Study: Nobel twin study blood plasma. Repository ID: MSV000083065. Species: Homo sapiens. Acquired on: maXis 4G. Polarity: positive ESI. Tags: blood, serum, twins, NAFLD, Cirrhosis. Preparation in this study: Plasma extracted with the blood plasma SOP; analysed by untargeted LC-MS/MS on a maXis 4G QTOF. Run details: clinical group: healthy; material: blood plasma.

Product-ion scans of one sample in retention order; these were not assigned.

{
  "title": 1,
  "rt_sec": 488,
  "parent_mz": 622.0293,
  "masses": [82.943, 124.038, 151.077, 176.990, 184.073, 223.172, 223.954, 228.976, 232.930, 245.932, 246.922, 252.067, 265.010, 267.941, 283.022, 284.027, 297.115, 298.941, 333.954, 341.308, 342.313, 351.087, 351.115, 351.950, 413.306, 443.257, 444.262, 455.994, 461.270, 465.232, 497.113, 540.007, 541.013, 603.290, 620.385, 622.030],
  "heights": [4, 3, 3, 3, 6, 3, 3, 3, 5, 3, 4, 4, 14, 5, 11, 5, 4, 5, 3, 24, 12, 4, 5, 4, 3, 4, 4, 7, 4, 3, 4, 6, 4, 5, 4, 100]
}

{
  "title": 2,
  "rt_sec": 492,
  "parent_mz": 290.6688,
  "masses": [86.090, 87.101, 93.073, 95.084, 104.108, 107.087, 111.958, 135.121, 139.010, 143.009, 156.973, 162.952, 171.018, 173.121, 177.924, 181.033, 184.069, 191.180, 209.005, 209.927, 212.076, 214.961, 219.032, 226.005, 231.923, 237.992, 238.980, 240.093, 240.940, 241.097, 244.024, 257.023, 259.022, 282.161, 289.132],
  "heights": [45, 32, 49, 58, 88, 41, 58, 64, 44, 30, 32, 44, 31, 70, 35, 56, 100, 31, 50, 52, 41, 30, 55, 40, 45, 46, 69, 30, 40, 35, 67, 34, 31, 31, 36]
}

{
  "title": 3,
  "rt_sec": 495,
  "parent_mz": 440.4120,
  "masses": [125.091, 140.070, 151.117, 172.120, 184.074, 185.169, 187.150, 209.189, 251.245, 277.215, 283.270, 284.263, 286.245, 288.086, 288.214, 291.238, 300.137, 307.179, 316.188, 340.323, 359.327, 359.824, 369.316, 387.327, 388.347, 389.328, 391.100, 395.203, 399.764, 403.886, 405.336, 406.339, 409.286, 412.303, 417.221, 440.410],
  "heights": [6, 25, 12, 7, 15, 6, 8, 7, 6, 14, 15, 8, 6, 7, 6, 7, 7, 7, 13, 18, 7, 6, 10, 33, 6, 7, 6, 6, 8, 6, 47, 14, 6, 9, 8, 100]
}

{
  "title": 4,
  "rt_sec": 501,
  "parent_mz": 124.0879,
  "masses": [84.962, 124.087],
  "heights": [8, 100]
}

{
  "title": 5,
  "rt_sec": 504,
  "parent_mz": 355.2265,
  "masses": [77.005, 86.096, 109.102, 121.103, 124.086, 144.086, 146.100, 148.086, 150.907, 184.073, 185.080, 197.057, 199.135, 200.988, 201.152, 216.109, 230.108, 230.142, 235.122, 251.238, 265.271, 270.999, 278.860, 285.260, 289.254, 293.257, 297.840, 300.243, 325.665, 328.867, 331.307, 335.264, 337.277, 353.223, 353.274, 355.225],
  "heights": [9, 11, 8, 8, 7, 8, 7, 7, 14, 9, 8, 9, 8, 10, 13, 9, 12, 19, 8, 9, 9, 8, 9, 9, 11, 8, 7, 9, 9, 8, 12, 10, 7, 8, 8, 100]
}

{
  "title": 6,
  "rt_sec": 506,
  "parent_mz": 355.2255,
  "masses": [85.100, 113.131, 125.000, 154.939, 180.086, 183.068, 184.076, 185.075, 188.116, 207.060, 217.223, 223.050, 230.146, 284.119, 295.229, 303.671, 316.761, 323.183, 326.265, 329.289, 330.158, 331.289, 332.303, 335.178, 338.692, 345.142, 355.222],
  "heights": [8, 9, 10, 6, 5, 8, 59, 9, 6, 7, 10, 9, 10, 9, 9, 9, 10, 14, 5, 15, 20, 10, 8, 7, 14, 6, 100]
}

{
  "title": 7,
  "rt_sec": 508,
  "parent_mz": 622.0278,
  "masses": [109.100, 124.999, 126.995, 142.937, 185.081, 189.004, 203.986, 211.042, 213.083, 225.197, 227.066, 229.920, 232.921, 245.940, 247.937, 248.921, 249.112, 254.925, 290.925, 305.244, 320.113, 333.957, 337.203, 347.962, 362.033, 393.967, 413.970, 425.220, 433.324, 433.998, 443.322, 492.374, 540.006, 601.342, 619.399, 622.028],
  "heights": [6, 5, 6, 5, 11, 7, 8, 6, 6, 6, 7, 5, 6, 9, 9, 9, 6, 8, 11, 7, 9, 5, 7, 7, 7, 10, 5, 8, 6, 6, 5, 6, 18, 7, 9, 100]
}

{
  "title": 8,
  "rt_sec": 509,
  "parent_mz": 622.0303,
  "masses": [134.032, 165.126, 184.050, 184.071, 221.988, 225.934, 227.927, 241.943, 262.907, 279.225, 284.959, 289.946, 307.051, 329.951, 333.245, 355.008, 406.748, 411.982, 418.096, 421.238, 476.001, 476.727, 511.016, 521.321, 536.854, 538.516, 540.006, 541.703, 558.021, 563.405, 584.412, 603.406, 606.462, 619.419, 620.431, 622.029],
  "heights": [5, 4, 4, 8, 3, 4, 6, 4, 5, 4, 4, 5, 5, 3, 4, 4, 4, 4, 4, 5, 10, 4, 4, 4, 4, 5, 13, 4, 6, 5, 4, 4, 4, 10, 6, 100]
}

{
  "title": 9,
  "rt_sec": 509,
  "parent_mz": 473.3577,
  "masses": [81.010, 95.084, 113.061, 123.119, 127.115, 129.069, 131.085, 147.117, 153.128, 173.135, 179.106, 189.176, 231.215, 232.214, 237.186, 247.175, 249.193, 253.146, 259.060, 259.247, 299.209, 302.152, 313.133, 318.255, 362.267, 376.970, 377.272, 423.324, 435.213, 437.347, 439.021, 440.108, 443.299, 450.814, 455.359, 471.291],
  "heights": [57, 42, 49, 37, 38, 39, 37, 47, 45, 75, 39, 42, 76, 87, 43, 43, 49, 38, 38, 43, 44, 47, 55, 53, 47, 38, 66, 56, 46, 100, 39, 39, 69, 49, 97, 87]
}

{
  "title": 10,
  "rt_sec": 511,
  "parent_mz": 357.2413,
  "masses": [77.008, 85.100, 91.044, 119.085, 120.070, 129.058, 131.083, 147.104, 172.997, 185.076, 196.113, 224.995, 239.180, 254.971, 255.140, 264.240, 272.165, 276.284, 293.256, 299.211, 311.087, 316.080, 319.268, 320.266, 325.133, 327.248, 332.867, 337.409, 355.232, 355.284, 357.241],
  "heights": [5, 7, 6, 13, 6, 5, 6, 7, 6, 3, 8, 6, 3, 6, 5, 5, 4, 8, 4, 5, 5, 5, 6, 4, 3, 5, 5, 7, 12, 18, 100]
}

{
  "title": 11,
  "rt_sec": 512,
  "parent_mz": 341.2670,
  "masses": [97.100, 99.079, 107.010, 109.101, 117.069, 131.086, 143.055, 146.052, 157.099, 158.105, 169.871, 173.134, 175.112, 183.121, 184.079, 185.011, 191.087, 195.135, 197.128, 200.153, 221.198, 240.962, 247.088, 264.276, 271.164, 280.854, 284.288, 289.257, 294.960, 298.882, 301.854, 309.224, 322.272, 323.302, 328.225, 341.264],
  "heights": [14, 12, 12, 17, 15, 13, 16, 14, 18, 12, 11, 13, 11, 21, 14, 9, 9, 11, 15, 9, 11, 14, 9, 25, 18, 11, 12, 11, 12, 12, 13, 11, 12, 23, 16, 100]
}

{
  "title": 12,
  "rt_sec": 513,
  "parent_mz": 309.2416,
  "masses": [76.986, 97.103, 107.084, 124.123, 181.087, 199.894, 212.861, 218.868, 227.999, 230.136, 247.014, 247.240, 249.184, 250.979, 289.167, 305.868, 307.215, 307.317, 309.243],
  "heights": [8, 11, 10, 11, 8, 12, 9, 7, 9, 7, 11, 7, 14, 11, 12, 5, 13, 10, 100]
}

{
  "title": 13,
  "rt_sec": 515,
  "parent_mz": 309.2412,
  "masses": [82.025, 82.946, 83.085, 95.073, 97.100, 99.082, 153.007, 167.107, 209.153, 218.036, 235.063, 250.012, 267.060, 275.178, 275.205, 299.129, 307.175, 307.220, 307.262, 309.244],
  "heights": [8, 11, 10, 12, 6, 12, 15, 11, 25, 10, 10, 9, 9, 7, 7, 10, 7, 6, 30, 100]
}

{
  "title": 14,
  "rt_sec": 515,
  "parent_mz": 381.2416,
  "masses": [123.078, 125.092, 137.097, 169.120, 175.078, 184.073, 185.091, 190.846, 201.159, 209.057, 241.074, 258.913, 312.240, 317.248, 318.254, 325.021, 327.166, 333.270, 333.663, 343.241, 347.206, 361.272, 361.670, 362.266, 364.231, 364.301, 372.783, 373.225, 379.246, 381.244],
  "heights": [9, 11, 14, 13, 10, 11, 13, 8, 10, 11, 10, 9, 16, 12, 14, 7, 8, 13, 13, 9, 10, 7, 10, 9, 17, 8, 29, 8, 19, 100]
}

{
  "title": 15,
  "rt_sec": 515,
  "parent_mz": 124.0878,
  "masses": [84.958, 124.088],
  "heights": [7, 100]
}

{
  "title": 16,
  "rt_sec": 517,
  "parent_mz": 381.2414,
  "masses": [80.948, 86.095, 143.086, 149.026, 151.149, 159.122, 175.161, 175.219, 180.962, 208.182, 209.188, 226.077, 227.002, 236.233, 246.084, 249.148, 251.942, 267.161, 281.127, 317.233, 321.243, 322.038, 331.221, 334.278, 338.129, 338.349, 338.717, 343.182, 343.230, 351.805, 355.992, 357.228, 363.299, 376.888, 379.247, 381.241],
  "heights": [6, 8, 5, 7, 6, 5, 8, 3, 6, 6, 6, 4, 4, 6, 4, 5, 8, 7, 11, 5, 5, 4, 7, 4, 5, 4, 6, 5, 6, 8, 5, 5, 7, 5, 5, 100]
}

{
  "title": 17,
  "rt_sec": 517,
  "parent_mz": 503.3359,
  "masses": [80.949, 109.097, 119.088, 134.108, 147.113, 155.012, 159.080, 171.057, 177.168, 227.128, 235.126, 240.101, 253.193, 253.252, 259.089, 263.139, 269.238, 271.202, 275.242, 279.216, 299.256, 319.139, 360.249, 367.327, 385.267, 401.249, 435.271, 443.274, 454.281, 457.328, 470.713, 470.822, 483.746, 484.491, 501.386, 503.340],
  "heights": [10, 11, 13, 9, 9, 9, 9, 12, 9, 14, 9, 9, 14, 8, 8, 13, 15, 11, 8, 8, 11, 10, 11, 12, 8, 12, 8, 9, 8, 8, 12, 9, 11, 8, 12, 100]
}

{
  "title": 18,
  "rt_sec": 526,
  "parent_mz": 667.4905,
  "masses": [184.075, 333.245, 357.241, 357.284, 358.249, 361.184],
  "heights": [12, 9, 100, 7, 20, 4]
}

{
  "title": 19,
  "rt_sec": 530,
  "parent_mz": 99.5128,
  "masses": [77.015, 87.003, 88.005, 93.001, 94.031, 97.009],
  "heights": [15, 13, 12, 14, 17, 100]
}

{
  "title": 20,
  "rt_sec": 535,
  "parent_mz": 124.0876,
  "masses": [115.963, 124.086],
  "heights": [4, 100]
}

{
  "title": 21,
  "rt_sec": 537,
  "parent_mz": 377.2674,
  "masses": [81.070, 91.056, 95.086, 121.106, 125.132, 133.100, 135.080, 149.097, 157.100, 158.887, 171.112, 175.148, 189.092, 191.007, 195.846, 201.044, 206.202, 211.149, 220.998, 231.864, 243.074, 267.222, 278.217, 285.221, 287.211, 325.685, 333.095, 343.231, 343.277, 353.162, 353.190, 355.079, 357.283, 358.272, 368.367, 377.267],
  "heights": [5, 6, 8, 9, 6, 11, 7, 6, 6, 6, 9, 8, 8, 5, 7, 6, 6, 6, 6, 5, 8, 10, 6, 6, 7, 8, 8, 6, 8, 6, 7, 7, 6, 7, 6, 100]
}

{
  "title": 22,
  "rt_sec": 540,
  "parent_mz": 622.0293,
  "masses": [84.056, 125.990, 133.099, 140.076, 155.012, 182.994, 195.989, 206.018, 209.092, 243.943, 245.935, 247.933, 248.981, 267.945, 279.070, 285.121, 289.944, 290.920, 325.086, 329.965, 341.185, 351.956, 367.105, 382.076, 414.952, 424.769, 434.767, 475.226, 489.363, 540.010, 564.363, 574.439, 601.396, 619.383, 620.443, 622.028],
  "heights": [3, 3, 3, 3, 3, 3, 2, 3, 3, 3, 5, 6, 3, 4, 4, 3, 4, 4, 3, 6, 4, 5, 3, 3, 3, 3, 3, 3, 3, 13, 3, 3, 3, 6, 3, 100]
}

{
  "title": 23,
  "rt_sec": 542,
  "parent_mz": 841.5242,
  "masses": [184.074, 507.273, 508.278, 509.281],
  "heights": [11, 100, 30, 7]
}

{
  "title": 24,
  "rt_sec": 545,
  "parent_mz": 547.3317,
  "masses": [263.049, 264.050, 319.111, 320.115, 375.172, 376.176, 377.183, 431.237, 432.237, 487.300, 488.305, 489.304, 509.283, 510.287],
  "heights": [39, 7, 38, 6, 98, 24, 6, 34, 8, 100, 32, 7, 14, 5]
}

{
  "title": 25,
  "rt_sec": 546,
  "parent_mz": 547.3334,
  "masses": [263.048, 264.050, 281.056, 319.110, 320.116, 375.174, 376.176, 377.178, 431.236, 432.243, 487.298, 488.302, 489.303, 509.280, 510.286],
  "heights": [59, 5, 4, 53, 5, 96, 26, 6, 34, 10, 100, 36, 5, 15, 6]
}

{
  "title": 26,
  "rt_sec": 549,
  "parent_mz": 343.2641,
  "masses": [85.103, 95.086, 105.072, 109.104, 121.106, 123.096, 129.069, 133.106, 135.116, 143.086, 143.816, 157.103, 159.116, 161.134, 165.129, 171.116, 173.135, 175.125, 184.071, 209.127, 213.161, 222.966, 223.147, 229.203, 242.907, 254.877, 257.192, 284.246, 291.133, 294.226, 312.238, 315.232, 329.264, 332.045, 341.264, 343.264],
  "heights": [7, 20, 8, 10, 7, 8, 15, 7, 11, 7, 8, 7, 16, 7, 8, 12, 14, 9, 19, 9, 9, 7, 12, 8, 9, 7, 14, 7, 7, 7, 9, 7, 8, 8, 8, 100]
}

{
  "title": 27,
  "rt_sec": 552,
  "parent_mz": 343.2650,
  "masses": [81.059, 95.090, 105.072, 115.055, 117.072, 121.093, 123.116, 131.085, 133.105, 133.994, 136.124, 145.103, 148.986, 153.026, 159.124, 161.133, 171.113, 181.101, 184.072, 186.149, 201.168, 202.168, 204.958, 212.863, 227.143, 261.324, 264.272, 267.213, 285.261, 287.203, 293.221, 295.230, 307.261, 311.232, 312.254, 343.266],
  "heights": [11, 13, 17, 10, 14, 12, 10, 8, 16, 24, 16, 17, 8, 11, 22, 16, 8, 10, 23, 8, 15, 12, 8, 12, 19, 10, 10, 11, 14, 9, 15, 10, 11, 12, 8, 100]
}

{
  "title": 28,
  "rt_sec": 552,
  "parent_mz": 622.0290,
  "masses": [125.004, 125.993, 163.071, 184.076, 185.080, 185.949, 206.974, 223.126, 225.939, 244.945, 245.938, 269.941, 329.195, 336.954, 354.950, 387.324, 391.285, 396.742, 406.104, 411.798, 416.177, 425.813, 427.221, 445.108, 454.768, 475.764, 478.269, 509.278, 539.995, 558.022, 561.222, 587.418, 591.459, 619.288, 620.489, 622.028],
  "heights": [6, 9, 5, 38, 6, 3, 7, 4, 3, 4, 4, 7, 3, 4, 5, 4, 3, 5, 4, 4, 4, 3, 4, 3, 4, 4, 4, 5, 5, 10, 4, 4, 4, 5, 5, 100]
}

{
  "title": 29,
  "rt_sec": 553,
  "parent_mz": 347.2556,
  "masses": [109.100, 112.028, 125.010, 130.035, 134.104, 137.921, 143.085, 159.083, 167.024, 171.953, 201.169, 211.042, 216.138, 216.964, 217.910, 223.048, 231.144, 235.190, 239.236, 245.240, 249.230, 279.019, 280.097, 289.089, 303.141, 306.094, 311.248, 312.137, 313.278, 331.234, 345.139, 345.224, 345.281, 347.257],
  "heights": [5, 6, 3, 4, 2, 2, 4, 3, 5, 2, 6, 3, 5, 4, 2, 4, 10, 1, 3, 3, 4, 3, 3, 3, 2, 4, 2, 3, 4, 4, 2, 3, 7, 100]
}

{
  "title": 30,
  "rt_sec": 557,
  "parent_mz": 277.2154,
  "masses": [91.054, 95.084, 121.103, 140.905, 149.055, 149.088, 149.135, 155.144, 159.124, 163.152, 186.990, 219.155, 226.901, 236.028, 246.141, 248.779, 249.220, 277.214],
  "heights": [14, 10, 12, 16, 13, 10, 13, 13, 10, 4, 10, 9, 13, 13, 15, 7, 9, 100]
}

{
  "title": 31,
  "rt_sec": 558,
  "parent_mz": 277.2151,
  "masses": [97.098, 109.072, 117.994, 121.105, 125.055, 147.116, 149.130, 165.068, 179.089, 180.147, 196.148, 205.087, 218.006, 222.269, 236.986, 246.134, 262.114, 271.155, 273.132, 274.317, 275.278, 277.214],
  "heights": [4, 7, 3, 7, 8, 8, 4, 6, 10, 5, 7, 12, 4, 3, 5, 4, 4, 6, 9, 4, 14, 100]
}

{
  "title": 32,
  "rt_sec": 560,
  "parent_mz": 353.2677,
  "masses": [91.043, 100.988, 140.997, 153.984, 157.019, 167.017, 170.998, 174.989, 176.988, 183.940, 184.074, 185.013, 186.142, 190.997, 199.032, 205.018, 205.052, 215.019, 215.143, 216.009, 221.229, 223.105, 230.141, 249.057, 256.259, 264.271, 311.193, 312.223, 323.024, 329.164, 329.194, 330.165, 333.179, 338.350, 351.213, 353.268],
  "heights": [3, 3, 3, 2, 2, 3, 3, 4, 5, 2, 14, 6, 3, 3, 2, 4, 3, 2, 2, 3, 2, 3, 5, 2, 3, 5, 3, 2, 3, 10, 8, 3, 3, 2, 6, 100]
}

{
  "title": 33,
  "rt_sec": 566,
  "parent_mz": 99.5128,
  "masses": [88.004, 90.951, 92.946, 96.011, 97.010, 98.011],
  "heights": [21, 11, 9, 18, 100, 27]
}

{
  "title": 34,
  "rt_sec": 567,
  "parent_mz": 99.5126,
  "masses": [83.998, 88.004, 89.001, 97.009],
  "heights": [17, 40, 14, 100]
}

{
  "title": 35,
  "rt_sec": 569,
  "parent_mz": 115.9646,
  "masses": [92.948, 115.965],
  "heights": [8, 100]
}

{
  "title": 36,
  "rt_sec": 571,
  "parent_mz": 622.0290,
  "masses": [110.060, 123.996, 140.068, 185.014, 186.959, 205.098, 221.155, 237.229, 244.929, 246.080, 247.933, 267.938, 274.939, 285.950, 290.146, 290.922, 327.210, 329.108, 331.944, 349.948, 369.275, 371.183, 393.981, 404.189, 422.790, 428.659, 455.985, 477.007, 477.988, 540.002, 550.308, 558.016, 588.461, 619.457, 620.461, 622.030],
  "heights": [4, 3, 3, 4, 4, 3, 4, 4, 3, 3, 5, 8, 3, 4, 3, 3, 4, 4, 5, 3, 3, 3, 5, 3, 4, 4, 3, 6, 4, 12, 3, 5, 3, 7, 5, 100]
}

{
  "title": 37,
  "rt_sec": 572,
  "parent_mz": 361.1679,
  "masses": [105.068, 141.000, 142.998, 145.014, 150.982, 152.983, 154.994, 160.990, 163.993, 165.026, 168.988, 171.116, 175.165, 184.073, 189.001, 193.056, 197.009, 203.016, 211.025, 213.018, 215.021, 221.009, 222.999, 223.033, 225.020, 231.037, 239.060, 241.033, 249.041, 250.035, 265.072, 277.077, 278.284, 291.070, 359.338, 361.170],
  "heights": [11, 12, 19, 10, 27, 10, 15, 12, 10, 17, 12, 11, 11, 24, 12, 16, 10, 15, 18, 17, 14, 15, 12, 22, 21, 28, 20, 16, 16, 14, 22, 14, 13, 10, 20, 100]
}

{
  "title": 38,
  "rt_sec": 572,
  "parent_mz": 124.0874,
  "masses": [123.079, 123.991, 124.088, 124.125],
  "heights": [26, 4, 100, 3]
}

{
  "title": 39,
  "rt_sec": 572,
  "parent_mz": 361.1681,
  "masses": [124.996, 130.999, 135.116, 140.984, 150.994, 159.016, 164.996, 165.022, 167.018, 169.006, 170.997, 176.995, 181.035, 184.047, 184.075, 185.009, 189.007, 191.035, 197.012, 201.024, 203.023, 206.990, 207.065, 209.017, 211.006, 219.083, 223.028, 231.032, 249.044, 261.117, 263.063, 264.996, 277.070, 359.169, 359.253, 361.169],
  "heights": [23, 22, 13, 38, 14, 17, 17, 18, 15, 18, 37, 17, 21, 13, 43, 22, 26, 21, 15, 17, 28, 21, 32, 18, 15, 15, 18, 16, 18, 23, 19, 13, 18, 23, 16, 100]
}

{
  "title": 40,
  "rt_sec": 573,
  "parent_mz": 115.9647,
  "masses": [75.004, 92.948, 105.023, 107.064, 110.965, 115.965],
  "heights": [4, 35, 7, 7, 9, 100]
}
